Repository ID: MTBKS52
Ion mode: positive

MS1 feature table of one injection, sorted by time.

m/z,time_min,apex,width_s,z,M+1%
567.564,15.36,2.0e1,5,-,-
603.563,15.36,1.6e1,11,-,-
229.143,15.36,1.4e1,5,-,-
207.016,15.36,1.2e1,11,-,-
111.685,15.36,1.1e1,3,-,-
704.702,15.36,1.0e1,4,-,-
618.601,15.37,3.6e1,6,-,-
624.641,15.37,2.8e1,7,1,45
640.583,15.37,1.8e1,10,-,-
658.636,15.37,1.8e1,4,-,-
422.352,15.37,1.6e1,2,-,-
586.527,15.37,1.5e1,6,-,-
561.512,15.37,1.5e1,7,-,-
124.969,15.37,1.5e1,8,-,-
716.713,15.37,1.3e1,4,-,-
110.520,15.37,1.0e1,4,-,-
597.622,15.37,1.0e1,3,-,-
594.601,15.38,4.2e1,17,-,-
524.519,15.38,3.8e1,12,-,-
581.586,15.38,2.1e1,6,-,-
436.373,15.38,1.7e1,5,-,-
102.131,15.38,1.5e1,6,-,-
102.508,15.38,1.4e1,15,-,-
313.275,15.39,4.8e1,17,-,-
138.980,15.39,3.9e1,18,-,-
554.558,15.39,3.2e1,4,-,-
662.648,15.39,2.6e1,5,-,-
614.565,15.39,2.4e1,6,-,-
623.649,15.39,2.4e1,5,-,-
686.667,15.39,2.1e1,6,-,-
613.548,15.39,1.0e1,5,-,-
684.655,15.39,9.1e0,5,-,-
572.520,15.40,2.5e1,5,-,-
505.242,15.40,2.4e1,3,-,-
612.635,15.40,2.1e1,4,-,-
244.890,15.40,1.5e1,7,-,-
112.083,15.40,9.6e0,9,-,-
260.884,15.40,9.3e0,4,-,-
550.537,15.41,5.0e1,10,1,55
602.568,15.41,3.1e1,6,-,-
515.357,15.41,3.1e1,8,-,-
605.584,15.41,2.0e1,3,-,-
511.503,15.41,2.0e1,7,-,-
468.463,15.41,1.7e1,7,-,-
306.897,15.41,1.1e1,4,-,-
452.415,15.41,1.0e1,10,-,-
620.616,15.42,4.8e1,7,-,-
165.995,15.42,4.4e1,4,-,-
606.602,15.42,4.4e1,7,-,-
580.580,15.42,3.8e1,5,-,-
496.483,15.42,3.2e1,7,-,-
553.539,15.42,2.7e1,3,-,-
637.641,15.42,2.0e1,3,-,-
575.539,15.42,1.6e1,5,-,-
715.192,15.42,1.3e1,3,-,-
472.340,15.42,1.2e1,4,-,-
105.955,15.42,1.1e1,10,-,-
154.992,15.42,9.1e0,5,-,-
554.563,15.42,3.7e1,4,-,-
588.546,15.42,3.4e1,5,-,-
690.673,15.42,2.0e1,4,-,-
523.507,15.42,1.9e1,4,-,-
663.673,15.42,1.5e1,4,-,-
102.126,15.42,1.4e1,5,-,-
509.488,15.42,1.2e1,6,-,-
627.575,15.42,1.0e1,3,-,-
609.613,15.43,2.2e1,9,-,-
593.582,15.43,2.1e1,9,-,-
927.263,15.43,1.4e1,7,-,-
182.191,15.43,1.2e1,9,-,-
636.647,15.44,3.7e1,9,-,-
546.501,15.44,2.8e1,5,-,-
649.643,15.44,2.6e1,9,-,-
508.272,15.44,2.5e1,11,-,-
492.460,15.44,1.8e1,9,-,-
559.367,15.44,1.7e1,6,-,-
677.682,15.44,1.4e1,3,-,-
470.475,15.44,1.4e1,4,-,-
596.614,15.45,4.9e1,3,-,-
648.648,15.45,4.3e1,13,-,-
522.498,15.45,4.2e1,5,-,-
223.991,15.45,3.9e1,4,-,-
156.991,15.45,2.0e1,5,-,-
674.642,15.45,1.9e1,4,-,-
671.631,15.45,1.2e1,12,-,-
519.468,15.45,1.0e1,5,-,-
540.544,15.46,4.8e1,8,1,40
524.515,15.46,4.6e1,4,-,-
590.570,15.46,4.4e1,13,-,-
165.993,15.46,4.3e1,14,-,-
526.534,15.46,3.8e1,4,-,-
494.808,15.46,2.8e1,5,-,-
600.551,15.46,2.7e1,15,1,47
413.267,15.46,2.5e1,5,-,-
715.203,15.46,2.3e1,7,-,-
927.244,15.46,1.8e1,12,-,-
598.525,15.46,1.8e1,3,-,-
384.281,15.46,1.6e1,4,-,-
574.539,15.47,3.6e1,4,-,-
480.453,15.47,2.1e1,7,-,-
185.994,15.47,1.4e1,2,-,-
178.990,15.47,1.1e1,4,-,-
695.667,15.47,9.7e0,7,-,-
620.611,15.47,5.0e1,9,-,-
510.497,15.47,4.2e1,7,-,-
140.963,15.47,2.5e1,9,-,-
528.550,15.47,2.0e1,3,-,-
273.165,15.47,1.4e1,3,-,-
529.244,15.47,1.4e1,4,-,-
533.489,15.47,1.4e1,6,-,-
541.211,15.47,1.4e1,4,3,136
464.427,15.47,1.2e1,3,-,-
520.481,15.48,2.9e1,5,-,-
688.670,15.48,2.1e1,5,-,-
514.516,15.48,2.1e1,3,-,-
513.518,15.48,1.4e1,4,-,-
101.965,15.48,1.2e1,8,-,-
207.016,15.48,1.1e1,5,-,-
111.861,15.48,1.0e1,4,-,-
562.536,15.49,4.2e1,4,-,-
650.662,15.49,3.4e1,8,-,-
102.126,15.49,1.4e1,7,-,-
185.117,15.49,1.1e1,7,-,-
536.514,15.50,4.7e1,7,-,-
471.331,15.50,2.9e1,10,-,-
567.573,15.50,2.8e1,4,-,-
605.581,15.50,2.4e1,9,-,-
651.673,15.50,2.0e1,5,-,-
163.990,15.50,1.5e1,6,-,-
549.526,15.51,3.0e1,3,-,-
114.015,15.51,2.4e1,5,-,-
518.465,15.51,2.1e1,6,-,-
647.648,15.51,2.1e1,4,-,-
504.454,15.51,1.7e1,14,-,-
584.628,15.51,1.5e1,7,-,-
215.128,15.51,1.4e1,7,-,-
145.959,15.52,4.3e1,18,-,-
662.652,15.52,4.1e1,11,-,-
554.565,15.52,3.9e1,5,-,-
560.519,15.52,3.6e1,24,-,-
577.553,15.52,2.3e1,8,-,-
482.472,15.52,2.3e1,3,-,-
704.698,15.52,2.0e1,6,-,-
607.607,15.52,2.0e1,5,-,-
124.966,15.52,1.3e1,4,-,-
113.516,15.52,1.3e1,7,-,-
534.501,15.53,3.9e1,24,-,-
664.671,15.53,3.2e1,4,-,-
595.589,15.53,2.6e1,7,-,-
621.626,15.53,2.6e1,5,-,-
656.635,15.53,2.4e1,4,-,-
694.703,15.53,1.8e1,4,-,-
684.654,15.53,1.7e1,3,-,-
615.557,15.53,1.4e1,7,-,-
142.992,15.53,4.1e1,19,-,-
619.608,15.53,2.6e1,16,-,-
672.647,15.53,2.3e1,13,-,-
670.633,15.53,2.0e1,6,-,-
544.481,15.53,1.6e1,5,-,-
704.712,15.53,1.5e1,4,-,-
112.089,15.53,1.4e1,4,-,-
223.994,15.54,4.3e1,4,-,-
526.532,15.54,4.2e1,3,-,-
145.956,15.54,4.2e1,15,-,-
616.587,15.54,3.8e1,10,-,-
652.671,15.54,3.1e1,12,-,-
586.535,15.54,2.8e1,9,-,-
621.616,15.54,2.8e1,7,-,-
521.482,15.54,1.7e1,8,-,-
714.677,15.54,1.6e1,3,-,-
610.623,15.55,4.1e1,9,1,50
650.653,15.55,3.4e1,4,-,-
658.618,15.55,2.4e1,4,-,-
532.489,15.55,2.3e1,6,-,-
666.689,15.55,1.8e1,5,-,-
660.642,15.56,4.2e1,23,-,-
632.619,15.56,4.2e1,11,-,-
565.552,15.56,2.9e1,15,-,-
674.659,15.56,2.6e1,8,-,-
109.520,15.56,1.6e1,8,-,-
740.697,15.56,9.1e0,4,-,-
562.530,15.57,4.4e1,6,-,-
223.991,15.57,4.2e1,19,-,-
553.551,15.57,2.9e1,4,-,-
313.274,15.57,2.6e1,9,-,-
140.962,15.57,2.3e1,6,-,-
609.608,15.57,1.9e1,4,-,-
621.421,15.57,1.2e1,4,-,-
508.486,15.58,3.2e1,12,-,-
574.533,15.58,3.2e1,5,-,-
284.916,15.58,3.1e1,7,-,-
617.587,15.58,1.7e1,5,-,-
450.379,15.58,1.0e1,5,-,-
716.208,15.58,9.1e0,4,-,-
628.591,15.58,2.6e1,6,-,-
114.018,15.58,1.6e1,6,-,-
399.304,15.58,1.2e1,5,-,-
149.024,15.58,1.0e1,7,-,-
636.638,15.59,4.7e1,9,-,-
562.541,15.59,3.9e1,4,-,-
